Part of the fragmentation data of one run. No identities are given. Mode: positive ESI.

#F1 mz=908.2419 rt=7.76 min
peaks = [(223.0618, 35), (225.0450, 54), (281.0531, 33), (285.0089, 43), (299.0621, 70), (355.0699, 82), (371.0993, 100), (372.1021, 30), (429.0914, 31), (445.1194, 41)]

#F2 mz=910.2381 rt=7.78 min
peaks = [(223.0628, 44), (225.0442, 69), (281.0523, 30), (285.0091, 56), (297.0826, 33), (299.0623, 85), (355.0688, 78), (371.1027, 100), (372.1018, 51), (445.1171, 55)]

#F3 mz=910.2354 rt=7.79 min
peaks = [(223.0625, 53), (225.0431, 45), (281.0508, 30), (285.0097, 31), (299.0616, 74), (355.0711, 59), (356.0705, 35), (371.1031, 100), (372.1021, 35), (445.1215, 53)]

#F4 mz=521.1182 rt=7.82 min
peaks = [(149.0462, 18), (207.0294, 23), (223.0632, 89), (224.0640, 15), (225.0428, 80), (226.0474, 13), (281.0500, 23), (297.0785, 13), (299.0605, 100), (300.0574, 22)]

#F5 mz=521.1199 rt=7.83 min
peaks = [(207.0315, 10), (223.0637, 100), (224.0627, 22), (225.0453, 75), (227.0210, 12), (281.0514, 16), (299.0607, 66), (300.0658, 15), (301.0577, 18), (415.0317, 11)]

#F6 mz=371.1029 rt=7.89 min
peaks = [(75.0415, 15), (91.0578, 19), (167.0561, 19), (239.9670, 18), (265.0170, 17), (268.9788, 18), (285.0095, 100), (299.0605, 38), (355.0729, 57), (356.0727, 29)]

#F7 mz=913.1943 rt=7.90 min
peaks = [(225.0444, 11), (299.0614, 17), (355.0707, 19), (356.0724, 11), (371.1020, 33), (372.1023, 21), (373.0996, 16), (429.0891, 10), (446.1207, 11), (913.1952, 100)]

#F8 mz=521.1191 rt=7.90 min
peaks = [(167.0547, 9), (207.0314, 24), (223.0633, 100), (224.0634, 14), (225.0435, 69), (226.0450, 15), (281.0526, 15), (299.0603, 54), (300.0628, 19), (301.0565, 11)]

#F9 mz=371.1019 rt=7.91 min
peaks = [(91.0568, 61), (151.0237, 25), (225.0379, 18), (253.9576, 15), (266.9984, 20), (278.9723, 14), (285.0097, 100), (299.0661, 25), (355.0664, 24), (356.0836, 20)]

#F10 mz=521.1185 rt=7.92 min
peaks = [(190.9991, 16), (207.0311, 28), (209.0126, 20), (223.0629, 85), (224.0631, 20), (225.0430, 100), (226.0404, 15), (281.0490, 20), (299.0624, 86), (300.0641, 14)]

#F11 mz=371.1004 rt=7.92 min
peaks = [(149.0453, 26), (184.8871, 15), (196.9742, 18), (266.9953, 38), (268.9815, 34), (285.0095, 100), (286.0086, 52), (299.0620, 45), (355.0664, 73), (357.0671, 31)]

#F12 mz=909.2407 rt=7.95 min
peaks = [(223.0627, 24), (225.0427, 25), (297.0817, 22), (299.0624, 45), (355.0689, 51), (371.1020, 100), (372.1024, 37), (429.0911, 21), (445.1202, 41), (446.1214, 21)]

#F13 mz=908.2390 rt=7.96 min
peaks = [(223.0652, 26), (225.0410, 48), (285.0080, 39), (299.0609, 63), (355.0698, 62), (359.0283, 25), (371.1008, 100), (372.1031, 28), (373.0963, 27), (445.1180, 34)]

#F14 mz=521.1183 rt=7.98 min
peaks = [(207.0313, 27), (209.0126, 17), (223.0627, 83), (224.0611, 20), (225.0432, 100), (226.0434, 21), (227.0235, 18), (281.0493, 20), (299.0607, 80), (300.0630, 21)]

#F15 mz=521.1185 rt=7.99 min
peaks = [(149.0447, 12), (207.0326, 16), (223.0632, 100), (224.0628, 16), (225.0426, 67), (226.0452, 15), (281.0490, 15), (299.0612, 84), (300.0610, 18), (301.0589, 12)]

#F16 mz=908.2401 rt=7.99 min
peaks = [(223.0634, 32), (225.0426, 55), (267.0005, 27), (281.0497, 25), (285.0099, 50), (299.0616, 75), (355.0700, 67), (371.1006, 100), (372.1018, 35), (445.1199, 45)]

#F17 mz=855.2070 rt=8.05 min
peaks = [(223.0661, 5), (297.0803, 5), (299.0614, 5), (355.0671, 8), (357.0679, 8), (371.1030, 8), (372.1059, 10), (373.0959, 9), (853.2261, 13), (855.2096, 100)]

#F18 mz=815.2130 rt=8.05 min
peaks = [(149.0450, 42), (167.0538, 40), (207.0356, 23), (239.0939, 40), (266.9973, 36), (281.0497, 23), (299.0618, 100), (355.0689, 90), (356.0677, 49), (415.0354, 26)]

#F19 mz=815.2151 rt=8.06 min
peaks = [(149.0439, 29), (221.0828, 22), (225.0418, 30), (239.0943, 46), (281.0498, 22), (285.0103, 26), (299.0616, 58), (300.0627, 19), (355.0695, 100), (356.0719, 29)]

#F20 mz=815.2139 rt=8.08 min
peaks = [(149.0444, 28), (167.0555, 18), (225.0419, 19), (239.0947, 51), (281.0517, 17), (285.0089, 22), (299.0613, 67), (355.0688, 100), (356.0706, 31), (429.0877, 17)]

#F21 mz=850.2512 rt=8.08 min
peaks = [(223.0665, 35), (225.0437, 57), (266.9993, 44), (285.0091, 38), (299.0616, 79), (355.0698, 82), (356.0690, 35), (371.1003, 100), (372.1053, 46), (445.1210, 42)]

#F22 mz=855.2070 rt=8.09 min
peaks = [(223.0641, 4), (225.0412, 4), (299.0622, 5), (355.0692, 6), (356.0728, 6), (371.1003, 10), (372.1010, 7), (373.0981, 5), (853.2243, 4), (855.2048, 100)]

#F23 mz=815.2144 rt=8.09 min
peaks = [(149.0441, 27), (167.0551, 23), (225.0417, 22), (239.0943, 34), (266.9975, 16), (299.0622, 76), (300.0614, 18), (355.0700, 100), (356.0718, 29), (357.0701, 20)]

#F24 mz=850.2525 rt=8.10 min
peaks = [(223.0640, 39), (225.0426, 48), (285.0108, 41), (299.0618, 53), (300.0633, 30), (355.0708, 53), (359.0279, 31), (371.1005, 100), (429.0903, 28), (445.1187, 40)]

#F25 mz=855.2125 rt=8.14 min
peaks = [(300.0666, 5), (355.0718, 6), (356.0718, 5), (360.0244, 5), (371.1039, 14), (372.1044, 6), (373.1039, 10), (445.1230, 5), (853.2322, 75), (855.2089, 100)]

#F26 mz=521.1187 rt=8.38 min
peaks = [(149.0438, 13), (207.0315, 15), (223.0638, 100), (224.0659, 34), (225.0426, 69), (226.0431, 16), (281.0510, 16), (299.0614, 82), (300.0591, 17), (301.0564, 14)]

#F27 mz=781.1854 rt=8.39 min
peaks = [(101.0700, 7), (126.1300, 6), (187.0409, 6), (284.8141, 7), (286.0164, 7), (356.0835, 10), (372.1154, 9), (431.0732, 6), (777.2326, 7), (781.1863, 100)]

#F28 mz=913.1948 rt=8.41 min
peaks = [(223.0621, 10), (225.0434, 11), (299.0621, 14), (355.0683, 19), (356.0701, 12), (371.1006, 24), (372.1020, 20), (373.0975, 15), (445.1223, 12), (913.1923, 100)]

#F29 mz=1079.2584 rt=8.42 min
peaks = [(267.0007, 9), (356.0694, 6), (359.0275, 6), (371.1032, 14), (447.1077, 9), (913.1929, 12), (914.1912, 8), (915.1969, 9), (1077.2604, 93), (1079.2633, 100)]

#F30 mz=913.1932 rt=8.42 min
peaks = [(225.0442, 10), (299.0611, 15), (355.0709, 13), (371.1020, 32), (372.1028, 19), (373.0972, 15), (429.0877, 11), (445.1204, 14), (447.1159, 9), (913.1943, 100)]

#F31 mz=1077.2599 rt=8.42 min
peaks = [(225.0442, 13), (285.0120, 19), (299.0608, 22), (355.0711, 31), (360.0338, 14), (371.0986, 31), (372.1002, 22), (373.0938, 13), (445.1192, 17), (1077.2640, 100)]

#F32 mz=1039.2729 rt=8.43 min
peaks = [(149.0444, 26), (167.0537, 33), (225.0394, 32), (239.0949, 69), (299.0619, 100), (300.0635, 28), (355.0718, 88), (356.0699, 33), (359.0256, 46), (429.0906, 32)]

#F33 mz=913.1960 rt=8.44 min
peaks = [(223.0637, 16), (225.0405, 12), (299.0637, 18), (355.0685, 16), (359.0252, 12), (371.1010, 37), (372.1034, 25), (373.0960, 15), (445.1217, 11), (913.1932, 100)]

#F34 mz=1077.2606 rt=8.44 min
peaks = [(225.0420, 14), (285.0087, 20), (299.0614, 24), (355.0699, 26), (356.0680, 15), (371.1014, 26), (372.1033, 21), (373.0970, 14), (445.1151, 12), (1077.2611, 100)]

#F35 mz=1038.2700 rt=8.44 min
peaks = [(149.0436, 36), (221.0837, 28), (225.0414, 42), (239.0957, 83), (281.0479, 29), (299.0615, 78), (300.0620, 23), (355.0698, 100), (356.0722, 29), (429.0879, 34)]

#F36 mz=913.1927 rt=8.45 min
peaks = [(299.0637, 14), (300.0631, 10), (355.0699, 15), (356.0713, 10), (371.1029, 31), (372.0995, 20), (373.0979, 15), (445.1195, 16), (446.1228, 11), (913.1937, 100)]

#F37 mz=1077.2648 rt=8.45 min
peaks = [(225.0434, 30), (266.9985, 14), (285.0114, 25), (299.0598, 29), (355.0681, 32), (356.0716, 19), (371.1010, 37), (372.1018, 29), (373.0955, 14), (1077.2637, 100)]

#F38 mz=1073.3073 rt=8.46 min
peaks = [(225.0436, 37), (266.9988, 33), (285.0098, 44), (299.0605, 51), (355.0708, 100), (371.0996, 72), (372.1007, 34), (373.0927, 34), (429.0891, 33), (445.1208, 46)]

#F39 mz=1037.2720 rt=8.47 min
peaks = [(149.0439, 29), (225.0432, 29), (239.0939, 69), (281.0530, 27), (299.0609, 92), (355.0691, 100), (356.0694, 38), (429.0865, 49), (430.0903, 26), (503.1101, 29)]

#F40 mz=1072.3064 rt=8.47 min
peaks = [(225.0435, 42), (281.0526, 22), (285.0104, 29), (299.0617, 52), (355.0704, 100), (359.0268, 40), (371.1011, 92), (372.1003, 38), (429.0877, 31), (445.1195, 51)]

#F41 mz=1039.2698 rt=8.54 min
peaks = [(149.0443, 29), (221.0837, 29), (225.0425, 41), (239.0954, 68), (299.0612, 82), (355.0692, 100), (356.0713, 29), (359.0286, 26), (429.0881, 43), (503.1066, 28)]

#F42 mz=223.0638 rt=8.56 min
peaks = [(146.9413, 55), (149.0261, 28), (156.9844, 31), (162.9248, 25), (162.9747, 25), (165.0753, 24), (191.9964, 23), (209.0053, 31), (209.9477, 34), (223.0603, 100)]

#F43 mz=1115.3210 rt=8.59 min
peaks = [(149.0451, 23), (239.0943, 22), (285.0084, 36), (299.0623, 52), (355.0694, 100), (356.0707, 29), (359.0276, 40), (371.1001, 75), (429.0895, 38), (445.1212, 39)]

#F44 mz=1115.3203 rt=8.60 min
peaks = [(225.0442, 25), (285.0096, 39), (299.0627, 50), (355.0699, 100), (356.0720, 28), (359.0281, 42), (371.1019, 69), (372.1005, 25), (429.0897, 40), (445.1212, 48)]

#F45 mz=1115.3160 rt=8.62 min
peaks = [(225.0445, 27), (281.0522, 25), (285.0113, 41), (299.0618, 60), (355.0694, 100), (356.0709, 36), (359.0303, 52), (371.0992, 80), (429.0883, 47), (445.1205, 50)]

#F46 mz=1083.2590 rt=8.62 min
peaks = [(223.0622, 7), (225.0428, 6), (1079.2631, 100), (1080.2623, 82), (1081.2614, 50), (1083.2621, 10)]

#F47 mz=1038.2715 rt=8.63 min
peaks = [(149.0443, 22), (221.0845, 29), (225.0427, 28), (239.0952, 60), (281.0509, 22), (299.0615, 70), (355.0699, 100), (356.0704, 32), (429.0892, 45), (503.1077, 29)]

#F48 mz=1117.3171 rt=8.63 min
peaks = [(149.0445, 27), (225.0423, 27), (285.0103, 35), (299.0604, 41), (355.0697, 100), (356.0725, 33), (359.0279, 54), (371.1009, 62), (429.0892, 31), (445.1213, 35)]

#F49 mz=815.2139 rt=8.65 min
peaks = [(149.0444, 52), (225.0434, 27), (239.0936, 28), (285.0095, 19), (299.0636, 66), (355.0696, 100), (356.0729, 21), (359.0300, 28), (415.0352, 19), (429.0887, 21)]

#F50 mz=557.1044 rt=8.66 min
peaks = [(207.0320, 21), (209.0111, 9), (223.0632, 63), (224.0649, 17), (225.0413, 100), (226.0407, 17), (227.0232, 12), (297.0802, 7), (299.0626, 17), (300.0586, 7)]

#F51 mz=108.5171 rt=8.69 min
peaks = [(88.0094, 100), (97.0066, 26), (98.9509, 38)]

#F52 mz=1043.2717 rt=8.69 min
peaks = [(149.0440, 40), (167.0550, 41), (225.0426, 60), (239.0954, 90), (299.0605, 100), (300.0622, 48), (301.0592, 38), (355.0703, 92), (356.0711, 47), (357.0678, 64)]

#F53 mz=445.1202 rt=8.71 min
peaks = [(149.0436, 13), (167.0543, 29), (223.0603, 32), (225.0418, 78), (226.0589, 12), (227.0408, 18), (341.0200, 20), (359.0283, 100), (360.0360, 36), (429.0855, 31)]

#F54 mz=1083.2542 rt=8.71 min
peaks = [(1079.2614, 100), (1080.2625, 92), (1081.2601, 51), (1083.2550, 11)]

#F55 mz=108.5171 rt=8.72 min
peaks = [(74.9376, 59), (87.3241, 64), (99.5122, 82), (108.5174, 100)]

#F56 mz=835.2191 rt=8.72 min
peaks = [(223.0629, 40), (225.0428, 35), (285.0085, 38), (299.0603, 58), (300.0601, 28), (355.0687, 55), (371.1018, 100), (372.1014, 45), (429.0891, 26), (445.1183, 47)]

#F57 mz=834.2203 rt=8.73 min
peaks = [(223.0633, 51), (225.0435, 66), (285.0081, 34), (297.0814, 28), (299.0616, 70), (355.0690, 63), (371.1019, 100), (372.1025, 46), (429.0867, 37), (445.1219, 54)]

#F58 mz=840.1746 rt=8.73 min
peaks = [(285.0123, 23), (299.0654, 22), (300.0620, 23), (355.0675, 28), (356.0710, 24), (357.0708, 23), (371.1000, 24), (372.1022, 20), (373.1032, 22), (840.1761, 100)]

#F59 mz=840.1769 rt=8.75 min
peaks = [(223.0617, 16), (225.0431, 14), (285.0118, 13), (299.0591, 17), (300.0614, 14), (355.0708, 22), (357.0642, 14), (371.1017, 25), (372.1011, 19), (840.1782, 100)]

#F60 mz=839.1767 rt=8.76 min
peaks = [(223.0625, 11), (299.0611, 19), (355.0694, 18), (356.0714, 12), (357.0681, 12), (371.1007, 31), (372.1011, 18), (373.0989, 20), (446.1196, 11), (839.1767, 100)]

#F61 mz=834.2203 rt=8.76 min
peaks = [(223.0620, 38), (225.0437, 38), (285.0100, 41), (299.0620, 68), (355.0676, 49), (359.0307, 27), (371.1017, 100), (372.1027, 31), (429.0881, 36), (445.1192, 42)]

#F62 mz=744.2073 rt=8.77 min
peaks = [(149.0437, 35), (225.0412, 32), (239.0967, 50), (283.0319, 30), (299.0615, 100), (300.0617, 32), (415.0376, 30), (429.0873, 50), (503.1066, 45), (504.1036, 35)]

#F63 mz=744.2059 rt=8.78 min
peaks = [(149.0441, 49), (225.0457, 36), (239.0975, 37), (299.0616, 100), (300.0604, 35), (355.0703, 40), (415.0358, 33), (429.0876, 62), (503.1091, 83), (504.1101, 37)]

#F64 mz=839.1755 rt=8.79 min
peaks = [(223.0640, 12), (297.0818, 10), (299.0618, 16), (355.0688, 15), (356.0690, 11), (357.0679, 9), (371.1006, 25), (372.1032, 19), (373.0997, 14), (839.1744, 100)]

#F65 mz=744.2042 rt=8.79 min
peaks = [(167.0552, 29), (267.0019, 27), (299.0627, 100), (300.0631, 43), (344.9740, 34), (355.0692, 28), (429.0890, 52), (503.1101, 69), (504.1031, 32), (505.1062, 30)]

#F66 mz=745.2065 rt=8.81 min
peaks = [(149.0445, 47), (225.0414, 53), (239.0923, 35), (299.0612, 100), (301.0615, 37), (355.0754, 51), (359.0284, 44), (429.0916, 42), (503.1098, 54), (505.0972, 35)]

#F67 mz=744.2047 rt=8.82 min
peaks = [(225.0436, 50), (239.0988, 31), (281.0488, 33), (299.0632, 100), (355.0724, 46), (359.0237, 31), (415.0395, 25), (429.0885, 36), (503.1133, 53), (505.1021, 32)]

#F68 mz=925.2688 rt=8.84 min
peaks = [(225.0433, 11), (285.0086, 10), (299.0607, 16), (355.0693, 20), (371.1007, 34), (372.1025, 12), (429.0853, 9), (445.1170, 16), (922.0076, 100), (923.0116, 24)]

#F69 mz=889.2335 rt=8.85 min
peaks = [(149.0443, 32), (167.0556, 29), (225.0426, 51), (239.0950, 84), (285.0106, 38), (299.0612, 79), (355.0692, 78), (359.0271, 59), (429.0883, 100), (430.0907, 42)]

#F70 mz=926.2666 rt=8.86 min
peaks = [(225.0423, 22), (247.9327, 19), (299.0610, 20), (355.0711, 36), (371.1011, 44), (429.0861, 18), (445.1196, 20), (789.9890, 18), (922.0097, 100), (923.0139, 40)]

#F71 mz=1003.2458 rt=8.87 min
peaks = [(101.0712, 19), (299.0634, 21), (355.0701, 23), (356.0722, 12), (371.1001, 46), (372.1026, 27), (373.0934, 17), (445.1190, 15), (447.1165, 15), (1003.2430, 100)]

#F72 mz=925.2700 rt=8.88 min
peaks = [(229.9208, 5), (247.9312, 9), (248.9150, 4), (321.9294, 4), (355.0703, 5), (371.1002, 6), (677.9772, 7), (789.9937, 11), (922.0106, 100), (923.0118, 22)]

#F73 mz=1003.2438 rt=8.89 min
peaks = [(285.0107, 10), (299.0641, 10), (355.0676, 20), (356.0723, 10), (371.1016, 30), (372.1019, 16), (373.1019, 12), (429.0887, 12), (445.1194, 11), (1003.2444, 100)]

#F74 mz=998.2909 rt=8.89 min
peaks = [(225.0423, 45), (266.9988, 31), (285.0093, 61), (299.0618, 71), (355.0703, 84), (359.0256, 37), (371.1011, 100), (372.1017, 29), (429.0878, 35), (445.1206, 44)]

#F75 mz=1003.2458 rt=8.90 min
peaks = [(285.0096, 14), (299.0623, 22), (355.0703, 24), (356.0706, 15), (371.1006, 40), (372.1011, 24), (373.0996, 18), (445.1183, 16), (446.1221, 13), (1003.2438, 100)]

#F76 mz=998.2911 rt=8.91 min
peaks = [(225.0426, 42), (281.0513, 34), (285.0097, 48), (299.0611, 76), (355.0703, 73), (356.0703, 32), (359.0286, 37), (371.1017, 100), (429.0877, 36), (445.1193, 45)]

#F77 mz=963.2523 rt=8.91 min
peaks = [(149.0449, 53), (167.0551, 30), (221.0848, 32), (225.0426, 49), (239.0946, 56), (299.0617, 100), (355.0692, 46), (359.0282, 33), (429.0891, 53), (503.1074, 30)]

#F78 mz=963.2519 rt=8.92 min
peaks = [(149.0443, 44), (167.0548, 32), (225.0430, 54), (239.0945, 70), (281.0503, 37), (299.0613, 100), (355.0692, 70), (359.0283, 43), (429.0886, 68), (503.1070, 45)]

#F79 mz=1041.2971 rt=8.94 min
peaks = [(225.0435, 46), (285.0103, 49), (299.0609, 68), (355.0703, 100), (356.0688, 41), (359.0292, 45), (371.1012, 78), (429.0897, 51), (445.1216, 59), (503.1041, 35)]

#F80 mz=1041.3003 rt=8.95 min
peaks = [(299.0619, 81), (355.0692, 98), (356.0732, 29), (359.0281, 42), (371.1008, 100), (372.1020, 50), (429.0889, 68), (430.0893, 29), (445.1185, 66), (503.1066, 46)]

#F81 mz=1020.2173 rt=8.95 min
peaks = [(149.0447, 46), (239.0966, 26), (281.0515, 36), (299.0598, 63), (300.0589, 24), (355.0680, 48), (429.0871, 35), (430.0865, 27), (503.1112, 24), (1020.2192, 100)]

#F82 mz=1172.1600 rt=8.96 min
peaks = [(1003.2437, 100), (1004.2450, 78), (1005.2444, 100), (1006.2464, 43), (1007.2408, 30), (1008.2424, 14), (1009.2336, 5)]

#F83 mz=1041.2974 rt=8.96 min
peaks = [(239.0938, 26), (299.0609, 49), (355.0705, 78), (359.0286, 29), (371.1011, 100), (372.1021, 34), (429.0886, 43), (430.0904, 27), (445.1187, 60), (503.1109, 50)]

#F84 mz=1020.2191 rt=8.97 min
peaks = [(167.0557, 29), (225.0434, 63), (239.0924, 75), (266.9934, 31), (299.0592, 73), (355.0749, 36), (359.0290, 33), (429.0907, 40), (503.1129, 27), (1020.2172, 100)]

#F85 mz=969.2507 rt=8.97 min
peaks = [(149.0450, 46), (225.0428, 57), (239.0948, 90), (299.0608, 100), (300.0622, 46), (301.0598, 47), (355.0697, 54), (429.0899, 45), (430.0889, 44), (431.0870, 51)]

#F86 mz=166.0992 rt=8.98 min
peaks = [(108.0073, 8), (108.0429, 7), (109.0007, 8), (122.0921, 8), (124.0860, 38), (125.0903, 8), (126.0734, 11), (127.0908, 8), (148.0466, 9), (166.0977, 100)]

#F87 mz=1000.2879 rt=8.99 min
peaks = [(225.0426, 29), (285.0090, 21), (299.0617, 41), (355.0708, 57), (371.1006, 100), (372.1028, 29), (373.1015, 20), (429.0899, 29), (445.1190, 52), (446.1198, 23)]

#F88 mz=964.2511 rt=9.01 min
peaks = [(221.0862, 30), (225.0441, 46), (239.0952, 38), (299.0630, 100), (300.0598, 33), (355.0689, 65), (359.0256, 35), (429.0893, 71), (430.0875, 32), (503.1092, 28)]

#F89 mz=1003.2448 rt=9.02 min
peaks = [(225.0458, 18), (285.0106, 19), (299.0614, 33), (355.0719, 27), (356.0713, 13), (371.1009, 39), (372.1003, 28), (445.1204, 15), (446.1171, 15), (1003.2440, 100)]

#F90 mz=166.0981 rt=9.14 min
peaks = [(124.0861, 87), (125.0696, 27), (126.0786, 7), (126.1015, 8), (137.1069, 9), (148.0869, 14), (149.0728, 12), (150.0547, 20), (166.1000, 100)]

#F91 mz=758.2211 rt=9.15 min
peaks = [(225.0437, 42), (239.0949, 36), (281.0492, 33), (299.0617, 100), (300.0604, 25), (355.0707, 39), (429.0873, 60), (503.1051, 90), (504.1080, 32), (758.2203, 35)]

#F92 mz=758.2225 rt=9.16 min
peaks = [(225.0420, 38), (239.0939, 49), (299.0604, 100), (300.0603, 30), (355.0669, 33), (359.0288, 39), (429.0890, 56), (430.0907, 29), (503.1074, 77), (504.1100, 33)]

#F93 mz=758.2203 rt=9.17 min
peaks = [(149.0447, 29), (225.0421, 30), (239.0946, 40), (299.0600, 100), (355.0698, 36), (359.0283, 28), (429.0882, 49), (503.1058, 73), (504.1087, 31), (758.2230, 34)]

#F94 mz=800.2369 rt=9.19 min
peaks = [(149.0447, 23), (239.0970, 36), (299.0602, 98), (301.0619, 23), (355.0715, 41), (415.0388, 28), (429.0882, 92), (430.0906, 31), (503.1038, 100), (504.1071, 37)]

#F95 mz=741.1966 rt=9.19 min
peaks = [(147.0661, 24), (149.0459, 33), (225.0393, 19), (239.0942, 32), (281.0495, 24), (299.0619, 100), (300.0637, 32), (355.0678, 28), (359.0288, 26), (429.0930, 20)]

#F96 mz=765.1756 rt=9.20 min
peaks = [(149.0453, 21), (240.0946, 19), (299.0610, 26), (300.0642, 28), (301.0582, 38), (432.0845, 21), (505.1081, 25), (506.1110, 24), (763.1793, 100), (765.1788, 59)]

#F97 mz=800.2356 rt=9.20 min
peaks = [(149.0447, 22), (225.0447, 22), (239.0927, 25), (299.0620, 100), (300.0639, 17), (415.0389, 19), (429.0872, 31), (430.0894, 17), (503.1078, 45), (504.1110, 23)]

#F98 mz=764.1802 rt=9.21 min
peaks = [(149.0443, 45), (225.0426, 47), (299.0618, 78), (300.0617, 58), (301.0599, 100), (361.0247, 40), (505.1060, 57), (506.1068, 53), (761.2137, 54), (764.1761, 83)]

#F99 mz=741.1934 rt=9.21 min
peaks = [(149.0465, 29), (225.0426, 38), (239.0926, 26), (281.0513, 29), (299.0593, 100), (300.0618, 24), (355.0711, 26), (359.0233, 29), (415.0395, 28), (429.0906, 23)]

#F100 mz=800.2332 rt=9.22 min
peaks = [(225.0432, 34), (239.0936, 40), (281.0496, 31), (299.0592, 100), (301.0581, 25), (355.0682, 25), (359.0271, 31), (429.0900, 51), (503.1102, 69), (504.1086, 28)]

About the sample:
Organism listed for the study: Homo sapiens
Acquired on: maXis
Strain: Fusobacterium sp. CM21
Setting: anaerobic
Medium: tryptic soy broth
Method: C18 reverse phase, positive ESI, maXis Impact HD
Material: culture supernatant
Extract: SPE, 100% methanol elution
Dataset: HMP cultures full set
Repository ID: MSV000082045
